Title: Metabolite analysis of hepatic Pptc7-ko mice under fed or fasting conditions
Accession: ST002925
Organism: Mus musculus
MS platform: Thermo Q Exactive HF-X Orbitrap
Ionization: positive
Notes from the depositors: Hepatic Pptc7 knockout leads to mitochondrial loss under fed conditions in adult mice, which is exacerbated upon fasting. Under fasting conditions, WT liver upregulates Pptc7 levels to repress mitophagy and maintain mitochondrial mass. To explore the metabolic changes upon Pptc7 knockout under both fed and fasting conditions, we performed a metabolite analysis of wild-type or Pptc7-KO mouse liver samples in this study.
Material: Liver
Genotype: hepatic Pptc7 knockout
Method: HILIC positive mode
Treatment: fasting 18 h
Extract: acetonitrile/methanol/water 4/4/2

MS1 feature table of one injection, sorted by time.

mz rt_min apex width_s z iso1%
319.1499 10.83 5.3e6 3 1 16
360.2016 10.84 2.0e7 8 1 19
163.0713 10.84 3.4e6 4 - -
584.0890 10.85 9.6e6 5 1 19
405.0094 10.86 2.7e7 5 1 11
104.0710 10.86 2.2e7 4 1 4
133.0609 10.86 8.9e6 5 1 4
76.0400 10.87 1.2e7 4 1 3
422.0359 10.87 5.5e6 6 1 11
589.0445 10.87 3.9e6 6 1 19
148.0605 10.88 3.6e8 5 1 6
316.1755 10.88 1.1e8 10 - -
84.0450 10.88 3.0e7 5 1 5
102.0554 10.88 1.2e7 5 1 4
714.1155 10.88 1.1e7 4 1 26
171.0764 10.88 7.4e6 6 - -
187.1077 10.88 3.8e6 6 1 8
358.1859 10.88 3.4e6 6 1 21
131.0534 10.89 3.4e6 6 - -
106.0503 10.91 8.3e6 4 1 4
664.1167 10.92 6.6e7 4 1 26
134.0449 10.92 9.9e6 4 1 4
198.1238 10.92 5.2e6 4 1 9
117.0662 10.92 5.1e6 6 1 4
686.0984 10.92 3.7e6 4 1 24
170.0924 10.94 3.6e7 7 1 8
302.1598 10.94 1.1e7 5 1 15
441.1551 10.94 6.6e6 5 1 18
123.0555 10.95 1.1e7 9 1 6
348.0704 10.98 4.2e8 4 1 10
695.1337 10.98 2.6e7 3 1 25
426.0476 10.98 1.3e7 6 1 15
667.0832 10.98 6.4e6 5 1 23
370.0522 10.98 6.2e6 6 1 10
247.0938 10.98 3.5e6 5 - -
353.1122 10.99 7.8e6 4 1 14
333.1404 11.01 3.8e7 4 1 13
248.0952 11.01 4.9e6 5 1 12
175.0714 11.02 4.8e7 8 1 7
156.0769 11.03 8.0e7 5 1 7
136.0618 11.03 2.0e7 7 1 5
110.0717 11.03 1.1e7 5 1 5
83.0610 11.03 4.1e6 7 - -
176.0666 11.04 7.6e6 4 1 5
88.0763 11.04 3.6e6 11 1 4
302.1598 11.07 6.6e6 5 1 17
324.0590 11.07 3.8e6 3 1 11
176.1030 11.11 9.3e7 5 1 7
159.0765 11.11 4.1e7 5 1 6
113.0713 11.11 4.4e6 4 1 6
162.0762 11.12 4.8e8 6 1 7
144.0656 11.12 7.2e7 6 1 7
90.0555 11.12 2.8e7 5 1 4
116.0709 11.12 2.1e7 6 1 6
98.0606 11.12 1.6e7 6 1 6
198.0850 11.12 9.5e6 3 1 5
334.1860 11.13 3.6e8 6 1 17
304.1755 11.13 2.0e8 6 1 16
378.2121 11.15 1.5e7 4 1 18
205.0820 11.16 3.8e6 5 1 10
83.0610 11.16 3.5e6 6 - -
325.0431 11.18 1.9e7 4 1 10
649.0791 11.18 7.1e6 2 1 21
118.0866 11.19 2.7e8 4 1 6
100.0762 11.19 3.5e7 4 1 5
233.1496 11.19 9.7e6 4 1 12
87.0446 11.19 9.6e6 4 1 6
332.1702 11.20 4.4e6 4 1 16
405.0095 11.22 1.4e7 4 1 10
598.0682 11.22 6.7e6 4 1 17
189.1233 11.23 5.5e6 5 1 10
161.9776 11.24 5.3e6 7 1 8
428.0368 11.26 6.0e7 5 1 11
450.0188 11.26 4.4e6 5 1 11
855.0662 11.26 3.9e6 4 1 31
163.1095 11.27 5.3e6 8 1 7
162.1126 11.28 1.3e9 8 1 8
349.0543 11.30 1.3e7 3 1 12
137.0459 11.30 4.7e6 4 1 9
173.0209 11.32 1.4e7 4 1 4
98.9846 11.32 3.3e6 4 - -
248.1129 11.34 2.3e7 4 1 11
132.1020 11.34 1.9e7 8 1 6
147.0765 11.34 3.4e6 5 1 7
104.0711 11.35 2.0e7 4 1 4
332.1702 11.35 2.0e7 4 1 16
136.0618 11.35 7.2e6 5 1 6
203.1391 11.35 6.5e6 4 1 10
86.0606 11.35 4.9e6 4 1 5
87.0446 11.35 4.5e6 4 - -
132.0769 11.35 3.7e6 5 1 4
216.0632 11.36 2.6e7 4 1 5
156.0768 11.36 2.0e7 4 1 7
170.0924 11.36 1.3e7 4 1 7
320.1702 11.36 7.5e6 4 1 14
334.1858 11.38 3.9e7 6 1 16
290.1599 11.43 8.3e8 6 1 14
222.0795 11.45 6.2e6 6 1 8
508.0033 11.48 4.7e6 5 1 12
447.0677 11.49 8.2e6 4 1 12
